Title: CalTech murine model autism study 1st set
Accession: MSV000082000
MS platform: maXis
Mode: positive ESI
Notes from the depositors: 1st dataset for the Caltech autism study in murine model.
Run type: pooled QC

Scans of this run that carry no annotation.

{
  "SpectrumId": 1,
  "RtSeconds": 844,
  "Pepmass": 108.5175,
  "productMz": [77.9982,82.9949,86.0058,87.0048,95.0106,96.0098,97.9877,98.0117,99.9474,101.9878],
  "y": [59.4,7.3,8.6,100.0,10.0,47.8,3.3,5.7,4.8,3.3]
}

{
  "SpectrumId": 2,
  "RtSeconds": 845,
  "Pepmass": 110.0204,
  "productMz": [77.0025,77.9997,82.9971,86.0074,87.0046,95.0120,96.0094,98.0158,99.0133,99.9450,100.0197],
  "y": [4.8,37.8,6.0,11.7,100.0,3.4,36.1,10.9,52.6,5.9,4.9]
}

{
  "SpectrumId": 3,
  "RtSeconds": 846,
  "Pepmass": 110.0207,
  "productMz": [77.9995,79.0008,82.9966,86.0088,87.0044,88.0048,90.0080,96.0095,97.0063,98.0166,99.0129,99.9481,108.0178,110.0202],
  "y": [37.8,4.3,3.9,13.8,100.0,4.8,6.4,28.8,3.7,5.1,34.4,6.9,4.3,4.9]
}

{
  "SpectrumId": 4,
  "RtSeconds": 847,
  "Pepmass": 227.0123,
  "productMz": [98.9748,113.9645,125.9867,131.9748,140.0031,143.9973,157.9901,158.0124,161.9702,176.0231,184.9857,185.9853,203.9951,204.0157],
  "y": [28.1,66.7,20.9,22.0,77.4,16.3,91.4,78.1,15.9,17.0,23.4,100.0,41.1,17.3]
}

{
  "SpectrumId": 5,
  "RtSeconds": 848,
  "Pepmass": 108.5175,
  "productMz": [77.0020,77.9994,79.0002,82.9966,85.0057,86.0078,86.8941,86.9673,87.0046,95.0120,96.0132,99.9479],
  "y": [5.4,38.7,4.9,8.4,6.2,12.7,6.8,4.6,100.0,4.6,19.9,9.9]
}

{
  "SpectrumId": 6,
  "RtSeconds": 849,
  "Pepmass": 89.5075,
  "productMz": [77.9984,78.9996,86.0072,86.9735,87.0045],
  "y": [21.2,4.0,16.6,3.3,100.0]
}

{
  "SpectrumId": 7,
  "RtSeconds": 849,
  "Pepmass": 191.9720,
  "productMz": [131.9519,132.9592,142.9522,149.9635,150.9684,157.0023,164.9825,167.9318,168.9474,172.9966,173.9630,173.9816,186.9643,191.9725],
  "y": [35.0,100.0,36.4,15.5,38.4,16.5,18.9,15.1,15.5,15.5,49.5,37.9,26.2,84.5]
}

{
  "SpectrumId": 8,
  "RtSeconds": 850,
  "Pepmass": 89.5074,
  "productMz": [77.9981,87.0044],
  "y": [14.4,100.0]
}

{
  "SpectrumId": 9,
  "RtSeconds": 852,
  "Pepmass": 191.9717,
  "productMz": [116.9275,118.9782,132.9630,142.9566,144.9522,146.0221,150.9657,159.9612,164.9900,173.9609,174.9818,179.9844,181.1064,191.9731],
  "y": [8.1,10.6,31.1,13.4,12.3,8.4,11.7,13.7,11.0,45.6,13.0,8.6,8.4,100.0]
}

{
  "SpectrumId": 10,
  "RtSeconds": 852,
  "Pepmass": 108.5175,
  "productMz": [77.9992,82.0005,82.9926,86.0073,87.0050,95.0070,95.9429,96.0091],
  "y": [26.5,8.2,5.9,31.2,100.0,8.2,5.2,25.6]
}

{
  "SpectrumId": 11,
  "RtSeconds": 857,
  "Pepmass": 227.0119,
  "productMz": [84.9622,98.9749,113.9628,116.9852,125.9865,131.9732,140.0016,143.9556,157.9898,158.0119,161.9675,162.9981,184.9670,203.9952],
  "y": [25.8,97.1,23.0,60.7,56.9,26.3,77.5,28.7,51.2,100.0,23.0,19.1,20.6,30.6]
}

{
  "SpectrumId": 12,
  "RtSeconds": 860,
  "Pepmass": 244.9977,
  "productMz": [98.9765,150.9744,156.9823,158.9717,172.9763,174.9933,175.9748,176.9843,193.9901,203.9837,204.9772,221.9859,222.9956,223.0265],
  "y": [21.0,22.7,40.7,39.9,35.3,20.2,54.6,49.2,40.7,19.3,62.2,100.0,23.5,19.3]
}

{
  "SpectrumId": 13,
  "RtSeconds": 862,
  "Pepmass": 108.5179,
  "productMz": [77.0034,78.0013,87.0051,90.9038,94.9485,96.0096,104.0344,105.0314],
  "y": [27.8,53.9,100.0,15.6,18.3,87.0,33.9,35.6]
}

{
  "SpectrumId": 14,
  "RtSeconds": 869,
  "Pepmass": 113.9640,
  "productMz": [88.0236,90.9483,113.9653],
  "y": [12.0,20.1,100.0]
}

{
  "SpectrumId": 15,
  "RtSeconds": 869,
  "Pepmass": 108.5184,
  "productMz": [87.0053,89.5086,96.0095,97.5130,98.5125,99.9463],
  "y": [32.3,9.2,27.7,17.6,100.0,5.2]
}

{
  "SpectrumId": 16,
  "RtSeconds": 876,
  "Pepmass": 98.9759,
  "productMz": [77.9986,87.0051,96.0104,98.9755],
  "y": [26.4,20.4,59.6,100.0]
}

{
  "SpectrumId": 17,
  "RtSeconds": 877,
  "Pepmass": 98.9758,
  "productMz": [87.0059,96.0105,98.9754],
  "y": [56.2,16.4,100.0]
}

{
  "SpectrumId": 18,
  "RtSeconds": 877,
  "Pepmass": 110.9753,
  "productMz": [78.0029,84.9911,86.9752,87.0044,87.1102,88.0026,96.0096,97.0098,97.9891,98.0063,99.0116,100.9464,110.9729],
  "y": [16.2,25.8,25.8,100.0,15.6,19.8,74.3,21.0,7.2,14.4,55.1,13.2,19.2]
}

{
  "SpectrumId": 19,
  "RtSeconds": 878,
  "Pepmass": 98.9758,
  "productMz": [82.0645,87.0057,88.0223,96.0092,98.9756],
  "y": [5.9,13.3,5.7,13.5,100.0]
}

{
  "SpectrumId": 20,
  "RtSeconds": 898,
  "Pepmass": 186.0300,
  "productMz": [84.9599,98.9757,116.9821,117.9823,119.9744,123.0599,127.9812,137.0330,145.0097,160.9746,162.9959,163.0194,164.0307,181.0299],
  "y": [41.0,100.0,9.8,16.3,9.3,10.2,24.3,11.3,32.4,11.8,13.4,36.3,13.4,13.6]
}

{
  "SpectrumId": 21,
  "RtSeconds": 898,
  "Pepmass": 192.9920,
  "productMz": [88.9530,90.9488,98.9749,119.0914,127.0441,131.0044,132.9567,142.9596,148.9748,150.9706,165.0103,171.9901,173.9595,174.9690],
  "y": [17.0,33.5,15.0,16.0,22.0,17.5,50.0,29.0,28.0,30.0,22.5,22.0,100.0,25.5]
}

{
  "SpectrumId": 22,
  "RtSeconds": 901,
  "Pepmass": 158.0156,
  "productMz": [90.9486,98.9762,100.9431,111.9855,112.9861,116.9870,129.9979,132.9595,133.9631,134.9599,134.9970,142.9539,150.9696,155.9756],
  "y": [26.6,58.5,18.7,31.3,6.6,23.5,13.3,100.0,20.7,5.0,6.6,56.1,76.5,26.0]
}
